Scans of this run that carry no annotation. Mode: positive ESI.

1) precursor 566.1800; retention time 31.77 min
549.7509 / 148, 548.4604 / 410, 547.5930 / 120, 534.1409 / 51,
522.2766 / 42, 521.0743 / 999, 508.2343 / 75, 506.3244 / 81,
504.3823 / 42, 503.2298 / 128, 478.4099 / 44, 372.1122 / 128,
371.0705 / 77, 299.0587 / 197, 297.1505 / 87, 281.0273 / 191,
223.0379 / 60, 184.0778 / 63

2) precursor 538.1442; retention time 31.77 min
417.0351 / 773, 416.0386 / 129, 361.0246 / 178, 346.9749 / 326,
345.9758 / 119, 344.9775 / 132, 343.0161 / 155, 301.0593 / 997,
300.0626 / 379, 299.0622 / 821, 283.0489 / 762, 282.0521 / 239,
281.0517 / 679, 167.0553 / 178, 151.0418 / 186, 150.0439 / 159,
149.0451 / 999, 104.1073 / 250

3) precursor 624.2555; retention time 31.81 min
612.8893 / 137, 607.3475 / 587, 606.4632 / 999, 605.8015 / 357,
580.3978 / 172, 579.4365 / 564, 566.5148 / 159, 561.5586 / 543,
543.4987 / 203, 533.1185 / 130, 519.0626 / 240, 505.1805 / 150,
459.1448 / 313, 443.0575 / 229, 439.3434 / 916, 369.1706 / 231,
295.1736 / 280, 221.1005 / 178

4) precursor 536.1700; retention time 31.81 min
415.0374 / 303, 359.0292 / 154, 355.0714 / 26, 344.9767 / 282,
341.0185 / 102, 326.9663 / 78, 299.0623 / 999, 281.0517 / 731,
239.0955 / 63, 225.0431 / 60, 223.0638 / 97, 221.0846 / 138,
167.0556 / 138, 149.0451 / 618, 147.0659 / 42

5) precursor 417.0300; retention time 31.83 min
417.0353 / 999, 409.3438 / 21, 407.9830 / 23, 401.0101 / 32,
346.9749 / 612, 345.9778 / 81, 344.9761 / 94, 328.9640 / 171,
244.0690 / 21, 237.7777 / 19, 236.2578 / 21, 197.2141 / 21,
191.2160 / 20, 128.9534 / 23

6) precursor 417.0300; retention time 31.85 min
400.9348 / 362, 399.2507 / 511, 398.3599 / 131, 372.3656 / 478,
371.3122 / 451, 361.1475 / 64, 359.1086 / 74, 357.1472 / 66,
353.3226 / 88, 343.1230 / 115, 330.0057 / 69, 328.9774 / 999,
328.0798 / 166, 327.0436 / 107, 312.0544 / 43, 311.3459 / 97,
297.3192 / 54, 287.1714 / 46

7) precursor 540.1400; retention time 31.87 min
523.1744 / 999, 522.3626 / 300, 507.1531 / 131, 505.3611 / 48,
495.4494 / 74, 481.5032 / 43, 480.5212 / 40, 477.5336 / 182,
464.5609 / 25, 461.1208 / 23, 459.5273 / 48, 441.2784 / 23,
437.2138 / 28, 422.4094 / 23, 355.3508 / 35, 313.1974 / 24,
299.0972 / 31, 233.0292 / 24

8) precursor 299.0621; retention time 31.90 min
283.0706 / 999, 281.2079 / 931, 271.2861 / 72, 267.1776 / 84,
263.2960 / 101, 257.1762 / 78, 254.2499 / 97, 253.3125 / 418,
245.2325 / 57, 239.1171 / 241, 225.1994 / 82, 217.1825 / 149,
215.1877 / 73, 211.1641 / 83, 207.1490 / 65, 199.0818 / 284,
185.1700 / 64, 169.1747 / 65

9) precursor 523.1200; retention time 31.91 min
507.0578 / 373, 505.2417 / 857, 504.3967 / 173, 477.4149 / 98,
459.4166 / 127, 300.9921 / 222, 300.0383 / 123, 299.0446 / 455,
298.0984 / 106, 297.0931 / 278, 285.0404 / 90, 283.9172 / 86,
282.9888 / 999, 282.0307 / 309, 280.9735 / 592, 224.9501 / 328,
223.9621 / 132, 223.0875 / 345

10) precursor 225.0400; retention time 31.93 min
209.7573 / 26, 208.9537 / 999, 207.1361 / 330, 197.1443 / 27,
189.1568 / 36, 183.0955 / 117, 179.2054 / 75, 141.0266 / 24,
111.0456 / 23

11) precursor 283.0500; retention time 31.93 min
283.0489 / 999, 267.0175 / 14, 266.0195 / 10, 252.9999 / 5,
104.9921 / 5

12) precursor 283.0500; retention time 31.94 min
267.9881 / 76, 266.9718 / 988, 265.2869 / 999, 253.8002 / 36,
248.2134 / 47, 247.2152 / 337, 237.2130 / 71, 227.0961 / 151,
225.1328 / 91, 223.1998 / 134, 209.0857 / 44, 199.2346 / 41,
195.1922 / 73, 177.1691 / 44, 171.1460 / 50, 151.1992 / 36,
125.1447 / 48, 123.1172 / 60

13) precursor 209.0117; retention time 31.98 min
192.9798 / 999, 191.1795 / 766, 191.1432 / 809, 191.1129 / 555,
167.1071 / 497, 163.1113 / 390, 151.1134 / 330, 149.1073 / 286,
149.0956 / 690, 135.1175 / 717, 133.1012 / 389, 125.0962 / 443,
121.1004 / 618, 113.0959 / 408, 113.0596 / 340, 107.0864 / 408

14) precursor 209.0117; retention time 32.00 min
195.0265 / 40, 192.9779 / 999, 191.1821 / 614, 173.1446 / 23,
168.0921 / 28, 167.0741 / 169, 163.8307 / 21, 151.1173 / 74,
149.1374 / 156, 137.0872 / 28, 135.1665 / 34, 127.1436 / 21,
125.1360 / 47, 121.1081 / 60, 113.1392 / 58, 99.0316 / 28

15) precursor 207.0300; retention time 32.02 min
204.0823 / 288, 193.9289 / 90, 192.9416 / 453, 190.0753 / 90,
189.1318 / 999, 169.0855 / 70, 166.0468 / 61, 165.0497 / 128,
161.1436 / 86, 157.0692 / 55, 151.1307 / 72, 148.8280 / 86,
133.1101 / 86, 123.1466 / 126, 116.1539 / 44, 109.0696 / 66,
97.0027 / 42, 83.0665 / 40

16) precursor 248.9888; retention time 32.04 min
240.0310 / 40, 239.0669 / 92, 231.1566 / 999, 230.1402 / 80,
208.0695 / 509, 207.2625 / 305, 205.0725 / 117, 203.2030 / 148,
193.1893 / 43, 192.1856 / 33, 179.1230 / 93, 176.1147 / 64,
175.1559 / 122, 147.1212 / 120, 143.1049 / 33, 137.0215 / 35,
125.1188 / 66, 105.0984 / 48

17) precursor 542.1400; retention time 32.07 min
525.2869 / 999, 524.4334 / 730, 523.4443 / 115, 507.4031 / 451,
497.4874 / 413, 495.3492 / 270, 484.1957 / 50, 482.0230 / 84,
480.2841 / 50, 479.3931 / 225, 461.2978 / 199, 410.2653 / 63,
367.2670 / 65, 357.3103 / 74, 354.2728 / 52, 350.2422 / 64,
336.1624 / 53, 281.1839 / 50

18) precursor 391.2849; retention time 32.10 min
373.3627 / 47, 279.0953 / 999, 275.1368 / 23, 261.0041 / 227,
247.1237 / 28, 233.1235 / 26, 166.9976 / 193, 148.9672 / 995,
113.0692 / 354

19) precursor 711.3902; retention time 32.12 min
694.5546 / 89, 693.5994 / 201, 666.6097 / 49, 655.1442 / 58,
654.3153 / 49, 653.3853 / 999, 651.2959 / 76, 648.5670 / 82,
637.4352 / 59, 630.6965 / 61, 613.5587 / 136, 588.4883 / 62,
526.5154 / 64, 509.3197 / 52, 489.1995 / 69, 483.3657 / 55,
345.3876 / 54, 198.9703 / 89

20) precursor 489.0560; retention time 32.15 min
489.0550 / 22, 418.9961 / 576, 400.9854 / 999, 167.0556 / 66,
149.0451 / 308

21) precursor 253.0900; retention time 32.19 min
236.1488 / 42, 235.1524 / 960, 225.1657 / 40, 217.1566 / 239,
212.0197 / 53, 210.9816 / 999, 207.1028 / 128, 197.1661 / 109,
194.9487 / 688, 193.0007 / 136, 189.2365 / 32, 181.1163 / 28,
177.1430 / 26, 169.0823 / 68, 165.1895 / 81, 151.0986 / 39,
147.1509 / 46, 125.1106 / 39

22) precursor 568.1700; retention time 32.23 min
550.2841 / 71, 523.0740 / 999, 519.1610 / 465, 505.5368 / 145,
504.8115 / 92, 481.1500 / 83, 447.4258 / 46, 371.1408 / 153,
337.3355 / 54, 301.0352 / 171, 300.2227 / 47, 299.0644 / 46,
298.1066 / 83, 297.1639 / 94, 282.9939 / 67, 281.2320 / 82,
270.2467 / 47, 207.9409 / 43

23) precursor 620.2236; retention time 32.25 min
603.3851 / 999, 602.4312 / 841, 601.6008 / 426, 585.4655 / 190,
584.6685 / 98, 579.3820 / 131, 576.7578 / 120, 575.4394 / 100,
574.6956 / 243, 564.3818 / 337, 560.3736 / 903, 559.3771 / 199,
557.4165 / 123, 555.3357 / 208, 502.5398 / 108, 488.3150 / 139,
477.3940 / 120, 269.1407 / 124

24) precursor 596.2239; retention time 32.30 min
579.4340 / 227, 578.3896 / 67, 551.4977 / 93, 550.6281 / 41,
533.3354 / 99, 519.8221 / 41, 519.1260 / 999, 515.3781 / 25,
503.1673 / 75, 491.1012 / 45, 445.1518 / 39, 431.1092 / 21,
430.3972 / 21, 371.0352 / 421, 355.0826 / 41, 281.1087 / 29

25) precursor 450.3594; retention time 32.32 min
450.3572 / 999, 435.3962 / 431, 266.0949 / 438, 243.3036 / 402,
232.8990 / 424, 149.0246 / 930, 134.0694 / 409

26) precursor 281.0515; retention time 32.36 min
264.1179 / 66, 263.2461 / 999, 251.2103 / 81, 245.2820 / 145,
238.2854 / 41, 235.2828 / 273, 221.1349 / 61, 213.1299 / 94,
207.0125 / 123, 197.1236 / 57, 180.9758 / 85, 143.0190 / 138,
140.0330 / 41, 137.0744 / 56, 135.1012 / 73, 123.0179 / 149,
109.1013 / 46, 104.9361 / 65

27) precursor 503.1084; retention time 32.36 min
415.0373 / 379, 399.0033 / 20, 359.0292 / 187, 344.9769 / 439,
341.0186 / 120, 326.9657 / 110, 299.0623 / 999, 281.0516 / 730,
239.0953 / 91, 221.0846 / 191, 167.0556 / 218, 149.0451 / 920,
147.0659 / 68

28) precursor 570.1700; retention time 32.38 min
553.5095 / 491, 552.3356 / 916, 535.2021 / 86, 525.2823 / 999,
524.2531 / 292, 521.2236 / 326, 512.2530 / 180, 510.3236 / 94,
507.4270 / 277, 506.7179 / 192, 489.2778 / 71, 483.3114 / 68,
465.3083 / 186, 461.5152 / 70, 443.3879 / 88, 372.8629 / 65,
311.2032 / 66, 283.0553 / 87

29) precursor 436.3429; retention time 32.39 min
436.3463 / 63, 418.3019 / 54, 370.4018 / 68, 309.2327 / 51,
294.3647 / 57, 257.7200 / 50, 251.0485 / 85, 233.9592 / 57,
230.1863 / 57, 184.8689 / 51, 174.1757 / 60, 173.0102 / 53,
167.0335 / 102, 163.9481 / 52, 153.9333 / 61, 149.0233 / 779,
100.1123 / 999, 98.9843 / 445

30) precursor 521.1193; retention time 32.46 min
517.7028 / 66, 415.0398 / 114, 369.3258 / 62, 344.3743 / 64,
299.0621 / 751, 281.0516 / 639, 278.2750 / 63, 254.8738 / 60,
250.0051 / 59, 249.9854 / 66, 225.0435 / 500, 223.0639 / 999,
205.8147 / 52, 154.1646 / 64, 149.0449 / 80, 133.0070 / 57,
97.0658 / 53, 90.0053 / 60

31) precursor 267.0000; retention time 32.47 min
249.1821 / 377, 249.1693 / 297, 248.9825 / 330, 244.8442 / 328,
209.0822 / 371, 198.8492 / 281, 169.0864 / 999, 123.0807 / 471,
98.9846 / 908

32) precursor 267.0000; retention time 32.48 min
250.2441 / 44, 249.2264 / 999, 231.1949 / 213, 225.2142 / 54,
223.2129 / 51, 221.2730 / 85, 213.1812 / 43, 211.1239 / 186,
207.1339 / 85, 203.1974 / 67, 193.1576 / 83, 191.1136 / 47,
183.1287 / 42, 179.2204 / 42, 171.1284 / 41, 169.0978 / 226,
155.1312 / 41, 123.0847 / 143

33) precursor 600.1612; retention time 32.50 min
591.8217 / 267, 583.4456 / 999, 582.4087 / 922, 581.4653 / 249,
565.1865 / 224, 555.4392 / 403, 542.3423 / 394, 541.6729 / 165,
537.2739 / 631, 526.4369 / 188, 523.0625 / 569, 522.1617 / 194,
515.3115 / 237, 505.0799 / 502, 489.2150 / 278, 486.2933 / 181,
345.2098 / 224, 313.2759 / 480

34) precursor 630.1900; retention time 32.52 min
613.4014 / 465, 612.5862 / 753, 611.9042 / 686, 595.3140 / 207,
585.4793 / 511, 584.5222 / 393, 572.4528 / 219, 571.1108 / 379,
567.1224 / 184, 507.1841 / 965, 506.1867 / 205, 491.1165 / 999,
371.1574 / 203, 346.3602 / 176, 345.2715 / 436, 343.3430 / 211,
342.3686 / 279, 341.3549 / 414

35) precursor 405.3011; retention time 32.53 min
375.9836 / 55, 301.0906 / 83, 296.9824 / 53, 283.1505 / 62,
281.2988 / 54, 276.2667 / 55, 256.1664 / 53, 246.9597 / 64,
209.8212 / 73, 180.0919 / 68, 179.1651 / 58, 149.0237 / 999,
148.0799 / 53, 137.9742 / 53, 128.9537 / 60, 117.9805 / 56,
100.1122 / 73, 91.9360 / 51

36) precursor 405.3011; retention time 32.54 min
388.3458 / 81, 387.3246 / 350, 347.4202 / 60, 342.2253 / 115,
307.2189 / 95, 293.2404 / 95, 289.1227 / 759, 288.2548 / 119,
275.1689 / 385, 265.2210 / 115, 261.1444 / 445, 247.1067 / 999,
233.1773 / 84, 148.9449 / 424, 141.0274 / 574, 127.0865 / 205,
113.0844 / 227, 99.1209 / 371

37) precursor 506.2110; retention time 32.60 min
490.0120 / 999, 488.3976 / 143, 487.7007 / 74, 461.3822 / 368,
460.2712 / 28, 445.8203 / 39, 443.2621 / 66, 418.0547 / 112,
417.1451 / 44, 416.1615 / 28, 402.0911 / 76, 371.0545 / 507,
297.0895 / 59, 284.0667 / 252, 282.9976 / 251, 282.0670 / 302,
281.0734 / 144, 155.0662 / 54

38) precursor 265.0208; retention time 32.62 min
247.2179 / 999, 237.2727 / 78, 229.1772 / 107, 223.0467 / 116,
219.1144 / 43, 209.0638 / 65, 207.1616 / 96, 205.2612 / 66,
203.1654 / 54, 193.0912 / 109, 191.1686 / 57, 169.0473 / 55,
165.1479 / 48, 163.1925 / 78, 153.0691 / 40, 149.0623 / 54,
137.1093 / 66, 123.0431 / 72

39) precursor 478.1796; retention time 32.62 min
442.3471 / 384, 441.6733 / 379, 402.3793 / 421, 354.6948 / 487,
281.0247 / 413, 258.3095 / 428, 233.9819 / 376, 230.0430 / 369,
217.1849 / 424, 178.2270 / 374, 156.9561 / 487, 100.1125 / 999,
99.9705 / 344, 97.0648 / 636, 96.8628 / 348

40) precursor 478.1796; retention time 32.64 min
462.0851 / 49, 461.2067 / 523, 460.4004 / 596, 459.5272 / 81,
434.3337 / 81, 433.2531 / 786, 429.0158 / 100, 420.4884 / 95,
418.2635 / 69, 415.2901 / 141, 402.1268 / 56, 397.3322 / 59,
371.0806 / 999, 348.2707 / 80, 297.1433 / 72, 296.2072 / 63,
237.0456 / 501, 169.0927 / 50

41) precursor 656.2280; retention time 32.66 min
639.7445 / 41, 638.6222 / 66, 611.5314 / 57, 593.1597 / 347,
579.1234 / 40, 577.3500 / 30, 551.0994 / 33, 491.0603 / 27,
445.0669 / 342, 431.1237 / 35, 429.1140 / 38, 389.2198 / 24,
371.8562 / 38, 371.0898 / 999, 355.0363 / 323, 297.1405 / 30,
223.0244 / 266, 206.9667 / 101

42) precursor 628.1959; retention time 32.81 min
612.1108 / 45, 611.4875 / 189, 610.5280 / 234, 609.5548 / 69,
592.9600 / 102, 583.4333 / 108, 572.4891 / 55, 571.7388 / 53,
565.4617 / 113, 526.9495 / 45, 505.2074 / 119, 489.1910 / 80,
445.2111 / 64, 371.1484 / 199, 342.3864 / 276, 341.2871 / 999,
269.1929 / 61, 223.0255 / 54

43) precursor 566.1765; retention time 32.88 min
557.6494 / 56, 549.6605 / 93, 548.4017 / 131, 521.0519 / 999,
508.5533 / 45, 503.3549 / 109, 480.7980 / 49, 478.2847 / 58,
434.3559 / 44, 431.0905 / 36, 372.0758 / 90, 370.9766 / 58,
365.3199 / 46, 299.0041 / 261, 297.0600 / 86, 281.0368 / 185,
223.0935 / 50, 184.0901 / 36

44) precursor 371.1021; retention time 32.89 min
355.0705 / 138, 353.0443 / 27, 329.0086 / 46, 310.9974 / 65,
285.0100 / 284, 268.9503 / 79, 266.9991 / 45, 195.0362 / 999,
192.8983 / 23, 116.9683 / 255

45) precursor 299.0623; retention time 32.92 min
283.0403 / 557, 282.1044 / 130, 281.1753 / 999, 271.2430 / 48,
263.2502 / 153, 257.9737 / 95, 257.1200 / 101, 253.2320 / 221,
241.0106 / 64, 239.2474 / 247, 225.1374 / 62, 211.1704 / 71,
209.1902 / 48, 199.0783 / 235, 187.1985 / 48, 183.1601 / 51,
169.0573 / 65, 147.0641 / 61

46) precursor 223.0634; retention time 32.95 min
209.0718 / 51, 206.9781 / 999, 205.1919 / 205, 195.1772 / 26,
181.2028 / 33, 177.8789 / 28, 177.0322 / 255, 163.0872 / 24,
147.0518 / 20

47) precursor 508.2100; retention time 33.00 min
492.1067 / 248, 491.4124 / 95, 490.3219 / 532, 489.4349 / 228,
472.4937 / 62, 471.4919 / 67, 463.1742 / 999, 452.1453 / 71,
450.2626 / 63, 448.3889 / 121, 447.7393 / 75, 445.2010 / 965,
421.2509 / 263, 373.0585 / 341, 372.1883 / 133, 371.1363 / 95,
307.1851 / 399, 223.0442 / 59

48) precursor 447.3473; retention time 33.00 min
391.1062 / 439, 373.0555 / 158, 361.0243 / 332, 259.0135 / 388,
245.0940 / 197, 189.0303 / 176, 163.1344 / 152, 149.0233 / 999,
147.0204 / 267, 138.8929 / 136, 117.0102 / 649, 100.1122 / 170,
95.0090 / 117

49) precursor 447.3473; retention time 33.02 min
432.0229 / 29, 431.0065 / 959, 429.4815 / 277, 402.3938 / 46,
391.1982 / 224, 389.2446 / 62, 387.1680 / 66, 384.3719 / 45,
357.1506 / 62, 343.0524 / 38, 342.1801 / 35, 335.0801 / 31,
307.1148 / 325, 289.0899 / 999, 288.1097 / 47, 167.1399 / 31,
149.0855 / 45, 141.0388 / 820

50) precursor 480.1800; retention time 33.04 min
464.8948 / 84, 463.2284 / 219, 462.4199 / 999, 461.4677 / 250,
444.4992 / 190, 435.4301 / 751, 434.8025 / 147, 422.3763 / 84,
420.3762 / 228, 417.3075 / 219, 406.2592 / 95, 393.3333 / 88,
373.1351 / 256, 372.1431 / 96, 350.3047 / 154, 295.9676 / 98,
209.1383 / 79, 184.1198 / 118

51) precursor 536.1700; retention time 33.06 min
503.1090 / 77, 415.0376 / 566, 359.0294 / 158, 344.9770 / 166,
341.0187 / 104, 326.9660 / 36, 299.0625 / 999, 281.0518 / 733,
239.0953 / 52, 225.0440 / 24, 223.0638 / 107, 221.0847 / 122,
167.0557 / 106, 149.0452 / 469, 147.0658 / 33

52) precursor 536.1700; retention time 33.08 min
519.0809 / 999, 517.6959 / 29, 503.0800 / 370, 429.0640 / 40,
281.0000 / 245

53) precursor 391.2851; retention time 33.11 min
373.2404 / 65, 279.0790 / 999, 260.9638 / 203, 166.9518 / 211,
148.9317 / 976, 113.0522 / 331

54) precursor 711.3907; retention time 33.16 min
694.6333 / 142, 693.5518 / 174, 666.3584 / 164, 655.5491 / 74,
653.3203 / 999, 651.3553 / 78, 630.5594 / 101, 626.5206 / 65,
623.4337 / 74, 613.4459 / 61, 581.3859 / 86, 526.4070 / 75,
525.5922 / 66, 508.4422 / 62, 460.0266 / 162, 456.2574 / 78,
405.2983 / 59, 323.1700 / 83

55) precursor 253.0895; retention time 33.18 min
236.0163 / 55, 235.1761 / 999, 226.2758 / 28, 217.2245 / 183,
211.0148 / 975, 209.1457 / 22, 208.2179 / 55, 197.2017 / 93,
195.0094 / 591, 194.0190 / 30, 193.0615 / 191, 191.1985 / 28,
175.1681 / 53, 169.0771 / 100, 151.1145 / 48, 142.9338 / 26,
137.1101 / 38, 81.0591 / 42

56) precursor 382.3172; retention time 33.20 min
365.3110 / 160, 364.2209 / 336, 350.2690 / 29, 347.2748 / 25,
346.3925 / 61, 337.9954 / 22, 337.1751 / 279, 326.9756 / 22,
323.2574 / 81, 322.3201 / 42, 319.1866 / 46, 309.2429 / 30,
308.2346 / 21, 255.2224 / 22, 175.0363 / 564, 119.0138 / 23,
103.0206 / 999, 87.0473 / 21

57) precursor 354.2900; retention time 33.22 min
339.0576 / 26, 337.1763 / 389, 336.2267 / 118, 309.2439 / 47,
284.9334 / 22, 266.9392 / 338, 175.0594 / 795, 103.0274 / 999

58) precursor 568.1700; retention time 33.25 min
552.7601 / 94, 551.2668 / 160, 550.3718 / 306, 549.0840 / 81,
523.1854 / 999, 519.8733 / 89, 519.0930 / 325, 510.1316 / 85,
505.4652 / 420, 504.7679 / 215, 481.2243 / 132, 465.3756 / 80,
463.3154 / 192, 421.4797 / 82, 299.9460 / 88, 283.1897 / 92,
225.1557 / 83, 223.0450 / 101

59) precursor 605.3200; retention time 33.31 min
588.4180 / 38, 587.4720 / 45, 549.2700 / 27, 400.1519 / 129,
399.1385 / 999, 337.1505 / 102, 335.1658 / 112, 321.2456 / 21,
315.1165 / 23, 281.1225 / 38, 279.0793 / 83, 269.0842 / 118,
267.2766 / 49, 265.2291 / 101, 247.2145 / 21, 224.9935 / 159,
213.1540 / 41, 161.0582 / 36

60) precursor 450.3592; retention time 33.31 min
429.4461 / 595, 366.8826 / 695, 339.1490 / 596, 334.8092 / 586,
294.9858 / 464, 282.7833 / 454, 237.8978 / 519, 164.1832 / 502,
161.1218 / 459, 149.0234 / 999, 123.0809 / 926, 111.0924 / 466,
99.0802 / 510, 97.0653 / 786

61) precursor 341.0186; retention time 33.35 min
325.9374 / 209, 325.0997 / 463, 324.3290 / 189, 323.2977 / 999,
322.3333 / 193, 299.2166 / 261, 296.1804 / 117, 295.2129 / 231,
287.1031 / 76, 285.2112 / 133, 282.7220 / 210, 281.2986 / 611,
267.1144 / 348, 265.0689 / 100, 253.1611 / 205, 193.0904 / 109,
151.1055 / 107, 141.1312 / 90

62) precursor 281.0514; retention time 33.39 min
264.2081 / 41, 263.1816 / 999, 245.2392 / 148, 239.0374 / 51,
235.2882 / 85, 225.1544 / 35, 224.2148 / 30, 223.1992 / 52,
222.0513 / 31, 221.1505 / 141, 207.1364 / 102, 205.2348 / 36,
192.9732 / 29, 179.2305 / 38, 175.0838 / 37, 165.1784 / 27,
153.1744 / 41, 151.1272 / 40

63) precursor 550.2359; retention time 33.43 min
533.3525 / 40, 532.5344 / 48, 531.7631 / 33, 461.9828 / 22,
445.0625 / 999, 429.1062 / 109, 355.1597 / 179

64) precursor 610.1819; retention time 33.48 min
418.9969 / 70, 415.0379 / 90, 400.9857 / 140, 355.0705 / 999,
344.9770 / 59, 299.0623 / 211, 285.0102 / 373, 281.0517 / 179,
266.9996 / 56, 239.0953 / 141, 225.0431 / 23, 221.0847 / 336,
167.0559 / 40, 149.0451 / 192

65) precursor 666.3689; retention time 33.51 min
621.3115 / 999, 565.2488 / 125, 509.1856 / 402, 453.1235 / 86,
433.1546 / 63, 335.1776 / 98, 279.1150 / 86, 271.2062 / 69,
223.0521 / 41, 215.1433 / 30

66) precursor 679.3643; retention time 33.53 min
662.5003 / 458, 661.4533 / 300, 660.8136 / 208, 644.5613 / 183,
642.7603 / 142, 637.3741 / 156, 633.6626 / 150, 623.4503 / 140,
622.3757 / 171, 621.3337 / 595, 616.3502 / 262, 606.3425 / 999,
590.9435 / 132, 581.5707 / 168, 515.1763 / 175, 494.5344 / 162,
457.2608 / 154, 255.1457 / 125

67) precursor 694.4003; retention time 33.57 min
677.5985 / 182, 676.5383 / 445, 675.5377 / 261, 649.4167 / 267,
648.3431 / 292, 638.4963 / 265, 637.2691 / 267, 635.5592 / 159,
631.5906 / 466, 621.3596 / 999, 613.5720 / 153, 607.3434 / 146,
589.4210 / 170, 579.5803 / 153, 564.3970 / 185, 551.5797 / 776,
550.4708 / 140, 509.4117 / 407

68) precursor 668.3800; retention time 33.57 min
623.3175 / 999, 622.3145 / 119, 567.2546 / 98, 566.2518 / 36,
511.1920 / 251, 510.1893 / 171, 509.1858 / 31, 455.1288 / 42,
454.1271 / 44, 435.1605 / 29, 434.1582 / 32, 337.1842 / 35,
336.1809 / 46, 335.1774 / 30, 280.1183 / 46, 279.1150 / 38,
272.2094 / 32, 223.0523 / 24

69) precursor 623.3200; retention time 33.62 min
623.3174 / 999, 435.1605 / 184, 434.1581 / 383, 433.1544 / 215,
379.0982 / 22, 378.0956 / 52, 377.0921 / 49, 322.0324 / 20,
321.0293 / 31, 296.1136 / 20, 295.1098 / 23, 246.0011 / 18,
244.9979 / 70, 239.0474 / 18, 223.0517 / 17, 189.1639 / 20,
148.1203 / 42, 147.1170 / 68

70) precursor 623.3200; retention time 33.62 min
567.3190 / 253, 566.3259 / 253, 511.2554 / 105, 510.2719 / 190,
509.2740 / 59, 454.1793 / 76, 435.2238 / 282, 434.1870 / 999,
433.2209 / 616, 378.1288 / 114, 377.1505 / 90, 352.2133 / 71,
351.2034 / 48, 321.1395 / 54

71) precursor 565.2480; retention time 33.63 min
510.1853 / 32, 509.1796 / 999, 453.1187 / 68, 335.1548 / 169,
279.0825 / 53, 271.1709 / 101, 241.1622 / 36, 215.0818 / 39

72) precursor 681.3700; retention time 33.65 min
672.9515 / 89, 664.4138 / 206, 663.4247 / 267, 662.5891 / 236,
636.5847 / 80, 635.5325 / 121, 633.2383 / 79, 622.3950 / 999,
621.4503 / 515, 617.7599 / 84, 600.6901 / 120, 583.7209 / 76,
564.4461 / 73, 533.2974 / 70, 506.4624 / 86, 495.6604 / 96,
461.3308 / 72, 419.3862 / 103

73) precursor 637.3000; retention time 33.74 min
637.3062 / 206, 581.2438 / 999, 525.1808 / 549, 469.1182 / 89,
449.1503 / 22, 393.0874 / 248, 337.0246 / 134, 295.1097 / 23,
239.0474 / 30, 147.1170 / 25

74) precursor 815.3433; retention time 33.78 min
630.5538 / 147, 207.9978 / 27, 195.0361 / 999, 185.0774 / 31,
184.0735 / 853, 116.9682 / 401

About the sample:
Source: Mus musculus
Instrument: LTQ Orbitrap Velos
Study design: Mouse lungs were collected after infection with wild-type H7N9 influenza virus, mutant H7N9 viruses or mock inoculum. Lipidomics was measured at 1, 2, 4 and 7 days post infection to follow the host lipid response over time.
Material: lung
Time: 2 days
Method: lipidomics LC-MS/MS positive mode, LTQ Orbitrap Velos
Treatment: mock infection (PBS)
Dataset: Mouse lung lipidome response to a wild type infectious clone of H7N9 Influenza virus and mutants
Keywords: omics, lipidomics, H7N9
Repository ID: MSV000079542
